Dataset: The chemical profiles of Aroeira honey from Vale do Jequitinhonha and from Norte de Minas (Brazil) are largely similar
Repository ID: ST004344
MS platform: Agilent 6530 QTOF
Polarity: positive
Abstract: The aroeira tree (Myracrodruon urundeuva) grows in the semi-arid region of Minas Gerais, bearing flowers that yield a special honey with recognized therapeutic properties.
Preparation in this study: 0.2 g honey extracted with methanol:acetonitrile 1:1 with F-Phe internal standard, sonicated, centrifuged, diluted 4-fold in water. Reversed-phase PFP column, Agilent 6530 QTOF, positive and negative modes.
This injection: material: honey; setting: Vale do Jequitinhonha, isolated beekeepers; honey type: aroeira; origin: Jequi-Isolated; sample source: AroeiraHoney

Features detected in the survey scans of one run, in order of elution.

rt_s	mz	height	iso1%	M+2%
342	329.170	1.3e3	-	-
342	240.943	2.9e3	-	-
342	256.117	1.5e3	-	-
343	320.114	2.3e3	29	-
344	231.076	2.8e3	-	-
344	229.154	2.3e3	-	-
344	122.970	1.2e3	-	-
344	130.065	1.8e3	-	-
344	121.029	1.6e3	-	-
344	292.178	1.2e3	-	-
345	175.088	1.2e3	-	-
345	366.265	1.2e3	-	-
345	383.145	5.5e3	27	-
345	478.390	4.8e3	31	8
346	139.005	1.2e3	-	-
346	384.147	1.2e3	-	-
347	270.131	1.3e3	-	-
347	116.930	1.5e3	-	-
347	270.135	1.2e3	-	-
348	265.023	1.9e3	-	-
349	170.996	1.7e3	-	-
350	166.957	1.5e3	-	-
350	232.202	2.5e3	-	-
350	120.081	1.4e3	-	-
350	141.072	1.3e3	-	-
351	241.106	1.7e3	-	-
351	133.065	1.2e3	-	-
351	109.942	1.6e3	-	-
352	149.060	2.4e3	-	-
352	301.189	1.6e3	-	-
352	109.945	1.4e3	-	-
352	214.143	1.4e3	-	-
352	251.168	3.7e3	22	-
352	329.172	1.9e3	-	-
352	315.158	1.7e3	-	-
353	297.239	2.0e3	-	-
353	193.930	1.1e3	-	-
354	322.129	3.1e3	28	-
354	225.073	1.7e3	-	-
354	223.063	1.4e3	-	-
355	339.155	2.8e3	-	-
355	134.942	1.2e3	-	-
355	114.947	1.3e3	-	-
355	543.182	1.3e3	-	-
355	263.094	1.2e3	-	-
356	111.044	2.0e3	-	-
356	130.065	2.0e3	-	-
356	132.044	1.8e3	-	-
356	148.076	1.3e3	-	-
356	127.072	1.2e3	-	-
356	383.146	3.1e3	-	-
356	132.080	1.7e3	-	-
357	177.102	1.7e3	-	-
357	353.301	1.3e3	-	-
357	112.955	2.0e3	-	-
357	123.044	1.4e3	-	-
357	297.244	1.2e3	-	-
357	141.002	1.1e3	-	-
358	224.128	2.9e3	-	-
358	351.118	1.6e3	-	-
358	165.054	1.3e3	-	-
358	105.033	1.1e3	-	-
358	110.009	2.3e3	-	-
358	412.217	2.1e3	36	-
359	241.946	1.7e3	-	-
359	140.956	1.7e3	-	-
360	234.156	1.7e3	-	-
361	252.086	1.7e3	-	-
361	176.091	1.6e3	-	-
361	140.985	1.3e3	-	-
361	216.120	1.2e3	-	-
362	313.090	2.4e3	-	-
362	124.039	1.8e3	-	-
362	419.314	1.2e3	-	-
362	315.156	1.5e3	-	-
363	266.102	1.3e3	-	-
363	156.923	1.2e3	-	-
364	159.068	1.4e3	-	-
365	166.122	1.5e3	-	-
365	206.116	1.9e3	-	-
365	353.303	1.2e3	-	-
366	511.192	2.7e3	-	-
366	308.114	1.5e3	-	-
366	252.123	1.3e3	-	-
366	176.092	1.3e3	-	-
366	119.059	1.2e3	-	-
367	141.003	1.2e3	-	-
368	279.158	1.5e3	-	-
368	180.103	1.4e3	-	-
369	135.044	1.7e3	-	-
369	136.061	1.8e3	-	-
369	244.942	1.8e3	-	-
369	126.968	1.2e3	-	-
370	311.075	3.9e3	-	-
370	282.120	2.7e3	-	-
370	313.090	2.5e3	-	-
370	490.192	2.7e3	36	-
370	100.956	1.9e3	-	-
371	142.123	1.5e3	-	-
371	194.117	3.4e3	-	-
371	365.134	2.3e3	-	-
372	173.071	4.1e3	20	-
372	122.096	3.8e3	-	-
372	109.944	1.8e3	-	-
372	273.183	1.2e3	-	-
372	121.029	2.8e3	-	-
372	318.153	1.7e3	-	-
372	437.162	1.7e3	-	-
372	234.152	1.3e3	-	-
373	180.101	2.1e3	-	-
373	107.049	1.5e3	-	-
373	170.995	1.3e3	-	-
373	109.101	1.1e3	-	-
373	297.239	2.0e3	-	-
373	150.092	1.2e3	-	-
374	351.121	3.5e3	17	-
375	220.097	2.8e3	-	-
375	274.108	2.6e3	-	-
375	315.156	1.5e3	-	-
375	166.086	1.5e3	-	-
375	174.090	1.2e3	-	-
376	246.112	3.6e3	-	-
376	244.098	2.0e3	-	-
376	282.132	1.8e3	-	-
376	324.144	1.7e3	-	-
376	236.128	1.4e3	-	-
377	143.072	1.9e3	-	-
377	136.074	1.3e3	-	-
377	142.065	1.3e3	-	-
377	232.097	2.0e3	-	-
377	115.053	1.3e3	-	-
378	132.081	5.1e3	13	-
378	294.155	1.8e3	-	-
378	323.125	1.6e3	-	-
379	252.123	4.7e3	18	-
379	206.118	2.0e3	-	-
379	216.123	1.2e3	-	-
379	166.959	1.2e3	-	-
379	276.143	3.6e3	26	-
379	238.142	1.2e3	-	-
380	339.153	1.9e3	-	-
382	196.131	2.0e3	-	-
382	152.903	1.6e3	-	-
382	409.197	4.0e3	26	-
384	106.065	4.2e3	-	-
384	109.943	1.8e3	-	-
384	297.240	1.6e3	-	-
385	141.958	1.4e3	-	-
385	293.123	1.2e3	-	-
386	158.059	2.0e3	-	-
386	128.070	1.3e3	-	-
386	152.905	1.3e3	-	-
386	294.150	1.1e3	-	-
387	246.111	1.8e3	-	-
387	375.156	1.1e3	-	-
387	139.041	1.1e3	-	-
387	315.157	1.1e3	-	-
388	232.135	3.0e3	-	-
388	223.059	1.7e3	-	-
388	136.075	1.6e3	-	-
388	146.058	1.5e3	-	-
389	365.106	1.5e3	-	-
389	152.981	1.5e3	-	-
390	178.122	1.5e3	-	-
390	217.104	1.8e3	-	-
390	412.218	1.4e3	-	-
391	652.244	1.5e3	43	-
391	152.902	1.4e3	-	-
391	721.216	1.3e3	-	-
391	228.100	1.2e3	-	-
391	218.081	2.6e3	-	-
391	202.085	2.0e3	-	-
391	715.198	1.7e3	-	-
391	266.130	1.5e3	-	-
391	250.106	1.3e3	-	-
392	246.112	4.6e3	-	-
392	274.107	2.5e3	-	-
392	315.099	1.1e3	-	-
392	402.063	2.7e3	-	-
392	420.033	1.2e3	-	-
393	208.096	5.0e3	15	-
393	418.035	2.5e3	-	-
393	144.080	2.4e3	-	-
393	244.097	1.5e3	-	-
393	388.079	1.5e3	-	-
393	145.048	1.5e3	-	-
393	513.181	1.2e3	-	-
393	162.127	1.2e3	-	-
393	162.089	3.5e3	-	-
393	280.118	2.7e3	-	-
393	143.058	1.6e3	-	-
393	412.092	1.5e3	-	-
393	162.131	1.3e3	-	-
393	126.950	1.2e3	-	-
394	313.136	4.4e3	-	-
394	699.231	2.8e3	-	-
394	276.055	2.4e3	-	-
394	709.189	2.3e3	40	25
394	298.128	2.1e3	-	-
394	150.090	1.7e3	-	-
394	283.137	4.2e3	19	-
394	127.039	3.9e3	-	-
394	162.091	3.4e3	-	-
394	164.986	1.8e3	-	-
395	464.062	2.4e3	-	-
395	731.171	1.8e3	-	-
395	204.100	1.2e3	-	-
395	268.119	2.2e3	-	-
395	373.106	1.7e3	-	-
395	222.111	1.5e3	-	-
395	381.050	1.5e3	-	-
395	314.101	1.2e3	-	-
395	341.123	1.2e3	-	-
396	693.217	4.9e3	40	-
396	332.110	4.4e3	-	-
396	382.058	2.2e3	-	-
396	405.172	2.2e3	-	-
396	473.126	2.0e3	-	-
396	501.159	1.9e3	31	-
396	546.139	1.7e3	-	-
396	292.026	1.6e3	-	-
396	677.240	1.5e3	-	-
396	734.188	1.4e3	54	-
396	700.232	1.3e3	-	-
396	499.168	1.5e3	-	-
396	387.165	1.4e3	-	-
397	148.076	5.5e3	-	-
397	529.153	4.3e3	27	-
397	353.133	3.4e3	39	33
397	252.124	2.9e3	-	-
397	331.099	2.8e3	-	-
397	391.095	2.4e3	-	-
397	515.187	2.4e3	38	53
397	723.191	2.3e3	37	-
397	547.139	1.8e3	-	-
397	517.175	1.5e3	-	-
397	569.116	1.4e3	-	-
397	753.154	1.3e3	-	-
397	679.231	1.2e3	-	-
397	721.223	1.2e3	-	-
397	520.203	4.9e3	39	-
397	188.068	4.0e3	-	-
397	518.214	3.2e3	53	-
397	385.088	2.9e3	-	-
397	701.212	2.9e3	41	-
397	553.146	2.4e3	38	-
397	539.161	2.3e3	-	-
397	407.067	2.2e3	-	-
397	542.184	2.2e3	-	-
397	117.057	1.9e3	-	-
397	528.144	1.8e3	-	-
397	572.141	1.6e3	-	-
397	101.039	1.5e3	-	-
397	752.152	1.3e3	-	-
397	375.124	1.3e3	-	-
397	544.111	1.3e3	-	-
397	467.091	1.2e3	-	-
397	1104.250	1.2e3	57	-
397	317.981	1.1e3	-	-
398	549.167	1.8e3	-	-
398	230.079	1.5e3	-	-
398	550.167	1.5e3	-	-
398	387.086	1.4e3	-	-
398	234.063	1.3e3	-	-
398	339.106	3.6e3	-	-
398	255.981	3.5e3	-	-
398	302.010	2.5e3	-	-
398	250.040	2.3e3	-	-
398	333.111	1.6e3	-	-
398	257.980	1.5e3	-	-
398	108.081	1.2e3	-	-
399	122.068	3.1e3	-	-
399	392.096	2.1e3	-	-
399	109.054	1.2e3	-	-
399	264.055	1.8e3	-	-
399	167.033	1.4e3	-	-
400	233.131	1.4e3	-	-
400	299.114	1.2e3	-	-
400	464.056	1.2e3	-	-
401	302.114	4.8e3	-	-
401	337.137	1.2e3	-	-
401	321.142	3.7e3	29	-
402	365.105	2.3e3	-	-
402	118.917	2.6e3	-	-
402	140.959	1.6e3	-	-
403	219.076	2.6e3	-	-
403	173.070	1.2e3	-	-
403	201.066	2.1e3	-	-
403	336.146	1.2e3	-	-
404	184.095	2.4e3	-	-
404	152.981	1.3e3	-	-
404	202.107	3.4e3	21	-
404	156.137	1.7e3	-	-
404	292.199	1.3e3	-	-
405	313.135	1.4e3	-	-
405	141.003	1.1e3	-	-
405	529.204	1.4e3	-	-
405	124.077	1.2e3	-	-
406	297.240	2.4e3	-	-
406	135.044	1.2e3	-	-
406	106.065	5.1e3	-	-
406	283.123	1.9e3	-	-
407	121.063	4.4e3	-	-
407	322.127	1.6e3	-	-
407	303.143	1.4e3	-	-
407	162.069	1.1e3	-	-
407	354.154	1.8e3	-	-
407	138.089	1.6e3	-	-
407	150.090	1.4e3	-	-
407	325.269	1.2e3	-	-
408	319.130	1.2e3	-	-
409	141.958	1.7e3	-	-
409	353.301	1.2e3	-	-
410	395.181	2.4e3	-	-
410	140.958	1.2e3	-	-
410	274.119	2.0e3	-	-
410	230.130	1.9e3	-	-
410	342.106	1.8e3	-	-
410	156.078	1.5e3	-	-
410	203.082	1.4e3	-	-
410	185.042	1.1e3	-	-
411	125.023	3.6e3	-	-
411	100.932	2.0e3	-	-
411	227.125	1.5e3	-	-
412	173.107	5.0e3	21	-
412	148.075	2.5e3	-	-
412	134.060	2.2e3	-	-
412	161.060	1.7e3	-	-
412	414.269	1.5e3	-	-
412	298.128	3.9e3	-	-
412	131.067	2.1e3	-	-
412	262.107	1.7e3	-	-
412	231.082	1.4e3	-	-
412	217.063	1.2e3	-	-
412	529.152	1.2e3	-	-
413	221.091	3.9e3	-	-
413	389.131	2.3e3	-	-
413	170.995	1.3e3	-	-
413	204.061	1.2e3	-	-
413	132.044	4.6e3	-	-
413	266.138	4.3e3	-	-
413	247.108	2.4e3	-	-
413	205.097	2.3e3	-	-
413	329.170	2.2e3	-	-
413	188.071	2.1e3	-	-
413	230.082	2.1e3	-	-
413	284.149	2.0e3	-	-
413	252.124	1.4e3	-	-
413	126.967	1.1e3	-	-
414	234.114	1.7e3	-	-
414	237.085	1.2e3	-	-
414	136.074	5.5e3	-	-
414	138.964	1.6e3	-	-
414	217.060	1.3e3	-	-
415	118.065	2.0e3	-	-
415	178.090	2.0e3	-	-
415	112.954	1.9e3	-	-
415	192.066	1.6e3	-	-
415	353.302	1.4e3	-	-
415	333.179	1.4e3	-	-
415	271.112	1.3e3	-	-
415	111.044	1.2e3	-	-
415	132.101	1.2e3	-	-
415	120.044	1.1e3	-	-
416	217.104	4.8e3	-	-
416	161.078	2.4e3	-	-
416	339.154	2.3e3	-	-
416	290.138	1.5e3	-	-
416	140.956	1.2e3	-	-
416	177.102	2.3e3	-	-
416	133.927	2.0e3	-	-
416	134.892	1.6e3	-	-
416	137.965	1.2e3	-	-
417	311.074	4.2e3	-	-
417	315.155	1.6e3	-	-
417	176.071	1.4e3	-	-
417	159.064	1.4e3	-	-
417	126.948	1.2e3	-	-
417	149.059	1.8e3	-	-
418	262.143	3.3e3	-	-
418	405.160	1.2e3	-	-
418	244.132	2.9e3	-	-
418	543.183	1.3e3	-	-
419	250.107	1.9e3	-	-
419	204.101	1.7e3	-	-
419	231.085	1.2e3	-	-
419	146.060	4.0e3	-	-
419	145.076	2.2e3	-	-
420	191.083	2.2e3	-	-
420	195.065	1.8e3	-	-
420	294.134	1.6e3	-	-
420	122.968	1.3e3	-	-
420	303.137	1.3e3	-	-
421	166.958	1.3e3	-	-
421	116.070	2.2e3	-	-
421	227.125	2.0e3	-	-
422	116.932	1.2e3	-	-
422	138.966	1.2e3	-	-
422	102.128	2.2e3	-	-
422	365.108	1.3e3	-	-
